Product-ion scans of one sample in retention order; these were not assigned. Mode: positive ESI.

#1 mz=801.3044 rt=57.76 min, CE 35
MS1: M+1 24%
275.316, 4
343.254, 6
454.502, 5
455.342, 8
549.415, 4
550.367, 3
577.514, 5
578.396, 16
624.526, 3
625.419, 9
635.428, 7
651.396, 5
652.571, 18
653.411, 82
670.737, 7
671.387, 14
782.395, 100
783.428, 3

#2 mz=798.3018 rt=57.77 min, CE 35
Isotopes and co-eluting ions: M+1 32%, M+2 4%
275.285, 9
343.256, 10
377.134, 3
436.206, 4
453.275, 17
547.336, 5
548.385, 5
558.396, 3
576.301, 21
582.420, 3
623.346, 15
633.351, 12
651.332, 100
669.275, 19
705.321, 3
723.208, 3
736.614, 3
780.406, 98

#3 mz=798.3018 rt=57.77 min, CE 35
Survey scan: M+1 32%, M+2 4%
275.153, 10
343.153, 9
377.268, 3
436.180, 3
453.269, 15
454.412, 3
547.253, 4
548.334, 5
576.302, 18
577.368, 4
623.418, 13
633.351, 9
634.364, 4
651.349, 100
652.429, 22
669.305, 17
780.379, 88
781.398, 25

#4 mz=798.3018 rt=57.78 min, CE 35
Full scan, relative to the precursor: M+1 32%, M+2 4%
275.230, 7
276.226, 4
343.236, 6
453.272, 6
454.302, 10
549.393, 5
576.366, 5
577.374, 20
623.460, 4
624.420, 10
634.412, 7
651.545, 23
652.425, 96
653.408, 15
670.331, 21
737.495, 4
781.400, 100
782.388, 20

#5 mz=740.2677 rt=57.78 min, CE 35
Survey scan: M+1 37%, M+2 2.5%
417.222, 3
433.434, 3
575.423, 10
593.335, 100
611.303, 19
647.440, 4
665.359, 16
722.300, 93

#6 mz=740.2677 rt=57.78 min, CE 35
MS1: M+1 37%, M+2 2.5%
417.391, 2
433.301, 5
575.389, 8
593.379, 97
594.362, 11
611.331, 25
612.361, 3
647.378, 3
665.416, 14
722.322, 100
723.333, 12

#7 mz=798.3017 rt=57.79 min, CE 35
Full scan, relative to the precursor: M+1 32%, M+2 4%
275.228, 8
343.161, 10
436.256, 2
453.322, 15
519.263, 2
547.278, 5
548.400, 5
558.378, 4
576.329, 19
582.363, 2
623.432, 13
633.405, 8
651.329, 100
669.234, 15
705.477, 2
723.274, 3
736.441, 3
780.443, 83

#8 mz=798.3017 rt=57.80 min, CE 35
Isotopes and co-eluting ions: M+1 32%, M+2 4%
275.269, 8
343.163, 10
436.165, 4
453.257, 16
454.286, 4
547.328, 6
548.354, 6
576.290, 18
577.364, 6
623.390, 11
633.373, 10
634.355, 5
651.371, 100
652.411, 28
669.234, 23
670.437, 5
780.409, 86
781.398, 29

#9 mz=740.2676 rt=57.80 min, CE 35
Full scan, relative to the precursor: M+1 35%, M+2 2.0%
417.350, 2
433.254, 4
575.314, 7
593.369, 100
611.388, 18
647.314, 5
665.400, 16
722.307, 90

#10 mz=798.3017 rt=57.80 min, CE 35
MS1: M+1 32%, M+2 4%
275.229, 6
276.206, 5
343.221, 6
453.348, 7
454.292, 10
548.409, 5
549.358, 4
576.515, 6
577.380, 14
623.333, 4
624.398, 10
634.467, 9
651.568, 27
652.393, 84
653.443, 16
670.294, 19
781.402, 100
782.469, 18

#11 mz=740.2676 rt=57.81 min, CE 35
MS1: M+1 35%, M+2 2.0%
417.360, 2
433.297, 3
575.386, 7
593.401, 100
594.351, 8
611.296, 23
612.359, 3
647.411, 3
665.407, 13
722.319, 94
723.319, 9

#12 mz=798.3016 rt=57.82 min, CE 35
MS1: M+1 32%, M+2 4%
275.278, 9
307.163, 3
343.344, 7
377.159, 4
453.305, 17
547.274, 5
548.373, 5
558.286, 3
559.388, 2
576.402, 18
623.486, 14
633.457, 8
634.471, 2
651.368, 100
669.423, 16
705.469, 3
736.505, 4
780.393, 87

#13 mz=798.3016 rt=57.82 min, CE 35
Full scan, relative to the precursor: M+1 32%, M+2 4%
275.280, 9
343.263, 10
436.243, 3
453.274, 15
547.290, 4
548.386, 5
558.267, 3
576.312, 22
577.392, 3
623.397, 10
633.370, 9
651.359, 100
652.411, 15
669.318, 21
705.434, 4
736.338, 3
780.424, 93
781.503, 18

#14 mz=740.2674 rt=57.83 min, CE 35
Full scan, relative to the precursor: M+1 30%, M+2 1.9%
417.318, 3
433.219, 4
575.343, 8
593.355, 100
611.384, 18
647.476, 3
665.384, 12
722.314, 85

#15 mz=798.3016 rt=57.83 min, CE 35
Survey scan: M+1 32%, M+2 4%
275.236, 5
343.206, 7
453.361, 7
454.339, 11
548.329, 4
549.392, 5
576.429, 6
577.358, 17
623.391, 4
624.395, 11
634.412, 9
651.593, 26
652.361, 85
653.443, 19
669.352, 4
670.298, 16
781.393, 100
782.426, 21

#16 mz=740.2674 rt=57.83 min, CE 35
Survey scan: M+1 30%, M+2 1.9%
417.384, 2
433.271, 4
575.311, 7
593.369, 100
594.418, 15
611.279, 24
612.387, 3
647.380, 4
665.370, 14
666.479, 2
722.325, 91
723.360, 13

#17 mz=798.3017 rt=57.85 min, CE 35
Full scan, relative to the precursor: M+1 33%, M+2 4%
275.284, 9
307.152, 3
314.174, 2
343.187, 8
453.283, 17
547.359, 4
548.283, 5
558.431, 3
576.308, 23
582.344, 3
623.469, 14
633.384, 10
651.367, 100
668.755, 3
669.382, 17
705.395, 2
736.555, 4
780.370, 88

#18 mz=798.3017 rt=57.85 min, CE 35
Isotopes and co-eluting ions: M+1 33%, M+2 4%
275.330, 8
343.201, 8
453.278, 14
547.366, 4
548.476, 5
558.383, 3
576.406, 19
623.419, 11
633.388, 9
634.373, 3
651.410, 100
652.408, 5
669.279, 20
705.421, 3
723.286, 3
736.478, 3
780.429, 91
781.467, 10

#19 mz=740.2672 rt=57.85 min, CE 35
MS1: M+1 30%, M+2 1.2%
433.259, 5
575.358, 6
593.369, 100
611.279, 19
647.465, 4
665.378, 12
722.305, 84

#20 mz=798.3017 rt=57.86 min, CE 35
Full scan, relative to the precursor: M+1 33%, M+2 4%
275.180, 6
276.235, 4
343.270, 7
344.359, 4
453.357, 7
454.315, 10
548.320, 5
576.404, 5
577.378, 16
624.398, 9
634.481, 9
651.492, 24
652.430, 88
653.502, 17
670.337, 18
671.338, 4
781.404, 100
782.467, 21

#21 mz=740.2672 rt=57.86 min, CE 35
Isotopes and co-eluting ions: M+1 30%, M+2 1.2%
417.375, 2
433.355, 4
575.324, 7
593.383, 100
594.450, 19
611.338, 25
612.368, 5
647.390, 3
665.371, 14
666.425, 3
722.286, 87
723.388, 17

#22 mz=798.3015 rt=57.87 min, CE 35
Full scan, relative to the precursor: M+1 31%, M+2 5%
275.171, 11
343.286, 8
377.279, 2
435.980, 4
453.320, 17
547.337, 4
548.320, 4
558.268, 3
576.326, 22
622.637, 4
623.386, 16
633.418, 11
634.477, 3
651.385, 100
669.369, 19
705.592, 2
736.480, 4
780.420, 97

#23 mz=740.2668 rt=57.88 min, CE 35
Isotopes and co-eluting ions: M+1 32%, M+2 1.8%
417.315, 2
433.333, 4
575.307, 7
593.329, 100
610.809, 4
611.439, 17
647.343, 4
665.391, 14
722.298, 79

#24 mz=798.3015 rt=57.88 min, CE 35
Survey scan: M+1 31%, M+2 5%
275.130, 12
343.207, 9
377.185, 4
436.225, 4
453.253, 16
547.450, 4
548.283, 6
576.350, 22
577.396, 5
623.366, 13
633.384, 9
634.380, 3
651.352, 100
652.381, 24
669.266, 19
670.415, 4
780.405, 91
781.503, 28

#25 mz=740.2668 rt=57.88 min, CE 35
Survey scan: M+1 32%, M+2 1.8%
417.339, 2
433.260, 5
575.323, 7
593.365, 100
594.429, 16
611.286, 27
612.325, 5
647.350, 4
665.375, 16
666.431, 3
722.330, 92
723.330, 15

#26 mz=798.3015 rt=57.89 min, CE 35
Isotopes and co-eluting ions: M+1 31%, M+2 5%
275.217, 7
343.205, 7
453.267, 6
454.274, 10
548.318, 5
549.415, 5
576.434, 6
577.350, 16
623.531, 5
624.389, 10
634.420, 9
651.589, 23
652.371, 87
653.371, 22
669.447, 5
670.306, 16
781.389, 100
782.462, 25

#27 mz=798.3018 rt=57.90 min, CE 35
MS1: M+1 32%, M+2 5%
275.251, 9
343.234, 10
377.304, 3
453.312, 16
547.437, 4
548.380, 5
558.425, 3
559.271, 3
576.366, 23
582.379, 3
623.236, 12
633.409, 8
651.353, 100
668.548, 3
669.357, 17
705.378, 3
779.725, 5
780.383, 77

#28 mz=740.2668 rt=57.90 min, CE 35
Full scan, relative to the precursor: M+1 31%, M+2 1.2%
417.342, 2
433.347, 6
570.319, 3
575.333, 7
593.323, 100
611.277, 24
647.333, 5
665.364, 14
704.365, 2
722.322, 90

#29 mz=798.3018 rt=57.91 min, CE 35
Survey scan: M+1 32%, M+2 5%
275.281, 10
343.341, 8
377.216, 3
436.309, 3
453.298, 14
547.323, 4
548.383, 4
558.341, 3
576.339, 20
623.430, 11
633.397, 9
651.374, 100
652.371, 10
669.281, 22
705.344, 4
736.407, 3
780.419, 91
781.438, 9

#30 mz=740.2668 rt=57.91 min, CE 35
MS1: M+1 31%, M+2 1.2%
417.409, 2
433.276, 6
508.373, 2
570.388, 4
575.318, 7
576.471, 2
593.355, 100
594.348, 23
611.308, 34
612.298, 7
647.348, 4
665.374, 16
666.475, 4
722.293, 96
723.349, 22

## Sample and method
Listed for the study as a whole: Petroselinum crispum, blank sample
MS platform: LTQ-FT (Thermo Fisher Scientific)
Run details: treatment: cultivation shelf grown; tissue: root; cultivar: Paramount
Data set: LC-MS analysis of parsley
